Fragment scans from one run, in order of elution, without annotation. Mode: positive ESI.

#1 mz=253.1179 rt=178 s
MZ:
151.056, 161.130, 164.073, 166.142, 179.011, 179.977, 181.025, 188.011, 189.898, 191.081, 193.024, 194.086, 197.006, 206.158, 207.053, 208.074, 209.095, 210.243, 216.151, 217.040, 220.956, 223.007, 224.038, 225.009, 234.104, 235.106, 236.016, 244.284
rel_int:
3, 4, 3, 3, 3, 5, 3, 4, 3, 6, 8, 8, 6, 7, 16, 9, 10, 3, 4, 9, 3, 7, 4, 5, 35, 100, 17, 4

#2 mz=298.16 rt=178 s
MZ:
140.964, 165.961, 168.139, 194.211, 208.060, 216.072, 218.108, 222.095, 224.091, 234.112, 236.064, 237.070, 238.058, 238.947, 252.096, 253.154, 254.102, 256.066, 262.019, 263.147, 270.093, 279.221, 280.117, 281.092
rel_int:
2, 22, 2, 3, 6, 2, 4, 2, 3, 3, 9, 4, 18, 3, 12, 6, 15, 3, 12, 5, 4, 9, 100, 17

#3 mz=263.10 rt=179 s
MZ:
138.024, 147.036, 147.994, 161.971, 172.109, 176.113, 180.126, 189.997, 191.046, 193.183, 198.980, 200.001, 201.072, 202.142, 203.044, 204.169, 205.134, 216.080, 217.062, 218.071, 219.110, 220.066, 220.986, 231.997, 235.115, 244.137, 245.044, 246.124
rel_int:
6, 13, 35, 6, 6, 10, 5, 12, 6, 5, 6, 12, 8, 10, 15, 13, 5, 7, 18, 31, 24, 9, 6, 5, 10, 26, 100, 65

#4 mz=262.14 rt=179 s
MZ:
146.910, 147.892, 158.038, 172.048, 172.991, 176.019, 188.114, 190.069, 192.121, 197.968, 199.062, 200.021, 201.018, 202.095, 203.157, 216.093, 217.076, 218.071, 219.156, 220.248, 226.086, 234.174, 242.997, 244.120, 245.057, 246.136, 247.240, 252.754
rel_int:
6, 21, 4, 5, 4, 8, 5, 7, 5, 10, 5, 7, 4, 12, 8, 28, 6, 25, 5, 5, 8, 12, 5, 100, 32, 5, 4, 7

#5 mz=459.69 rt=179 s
MZ:
316.337, 341.147, 353.370, 359.112, 370.072, 371.168, 378.295, 379.001, 380.125, 388.325, 397.177, 398.088, 399.176, 400.126, 405.093, 412.207, 413.216, 414.184, 415.158, 416.224, 423.027, 424.045, 424.898, 430.991, 441.146, 442.113, 443.012, 450.140
rel_int:
2, 3, 3, 3, 4, 4, 3, 3, 3, 4, 7, 9, 5, 4, 5, 3, 12, 6, 17, 17, 16, 21, 7, 4, 100, 95, 13, 5

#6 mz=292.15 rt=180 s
MZ:
180.137, 188.170, 191.911, 202.202, 204.217, 206.043, 209.993, 212.177, 218.083, 219.211, 219.972, 230.024, 231.077, 232.040, 233.178, 246.127, 247.043, 248.109, 249.106, 250.049, 256.021, 257.039, 260.103, 262.047, 264.157, 273.134, 274.047, 275.085
rel_int:
2, 3, 5, 3, 5, 3, 3, 3, 3, 3, 4, 11, 5, 11, 3, 22, 9, 21, 5, 5, 8, 4, 3, 7, 10, 4, 100, 27

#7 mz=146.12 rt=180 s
MZ:
72.984, 74.077, 86.006, 87.996, 99.940, 103.928, 114.031, 117.992, 128.005, 128.843
rel_int:
2, 3, 29, 3, 100, 7, 4, 7, 67, 20

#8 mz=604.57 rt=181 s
MZ:
320.211, 372.323, 386.239, 441.067, 457.192, 471.108, 497.257, 499.114, 500.064, 517.156, 523.180, 524.041, 530.884, 540.997, 542.223, 543.257, 550.854, 558.222, 559.199, 560.089, 561.249, 568.004, 568.927, 572.011, 585.607, 586.125, 587.183, 588.175
rel_int:
5, 4, 4, 4, 7, 6, 5, 6, 5, 6, 10, 6, 6, 5, 11, 7, 12, 10, 8, 25, 24, 31, 33, 5, 5, 100, 80, 15

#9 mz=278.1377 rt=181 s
MZ:
95.946, 162.017, 175.991, 178.074, 188.050, 190.071, 200.062, 202.079, 204.091, 206.229, 214.159, 216.004, 217.186, 218.032, 219.066, 232.003, 233.109, 234.119, 235.201, 236.108, 242.078, 242.970, 247.166, 248.144, 249.982, 260.103, 261.143, 269.188
rel_int:
4, 3, 3, 3, 3, 3, 3, 3, 5, 4, 3, 8, 3, 7, 5, 14, 5, 16, 3, 5, 10, 2, 2, 3, 6, 100, 21, 2

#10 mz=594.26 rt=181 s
MZ:
359.118, 464.276, 491.286, 504.179, 505.264, 512.152, 512.684, 513.204, 514.519, 523.136, 530.161, 532.142, 535.267, 540.127, 540.963, 547.349, 548.250, 549.418, 550.288, 551.265, 558.023, 559.001, 566.318, 575.290, 576.107, 577.023, 578.024, 585.197
rel_int:
3, 4, 4, 4, 6, 4, 6, 6, 4, 4, 9, 5, 6, 8, 5, 4, 12, 11, 19, 13, 6, 11, 8, 5, 100, 38, 5, 8

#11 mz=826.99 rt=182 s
MZ:
324.191, 331.882, 403.070, 462.929, 504.436, 505.415, 550.761, 590.674, 596.388, 608.215, 615.265, 620.650, 642.682, 720.646, 736.908, 750.864, 764.680, 765.272, 767.295, 780.599, 782.393, 783.208, 791.294, 805.778, 807.939, 808.447, 809.009, 810.255
rel_int:
12, 11, 16, 9, 16, 10, 13, 12, 12, 9, 9, 9, 17, 21, 23, 10, 28, 13, 21, 19, 32, 33, 14, 15, 30, 26, 100, 11

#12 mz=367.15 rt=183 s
MZ:
144.038, 229.085, 230.153, 247.070, 271.128, 276.135, 287.142, 294.145, 295.130, 303.221, 304.196, 305.186, 306.157, 307.059, 308.130, 313.014, 320.222, 321.106, 322.167, 323.172, 324.120, 330.352, 331.146, 332.106, 339.059, 348.143, 349.073, 350.087
rel_int:
3, 19, 3, 37, 9, 5, 3, 5, 3, 4, 5, 6, 7, 6, 5, 3, 5, 13, 12, 15, 6, 5, 17, 5, 5, 32, 100, 29

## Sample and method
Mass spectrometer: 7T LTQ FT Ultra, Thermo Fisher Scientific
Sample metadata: run type: pooled QC; method: reverse phase LC, positive ESI, FT-ICR
Title: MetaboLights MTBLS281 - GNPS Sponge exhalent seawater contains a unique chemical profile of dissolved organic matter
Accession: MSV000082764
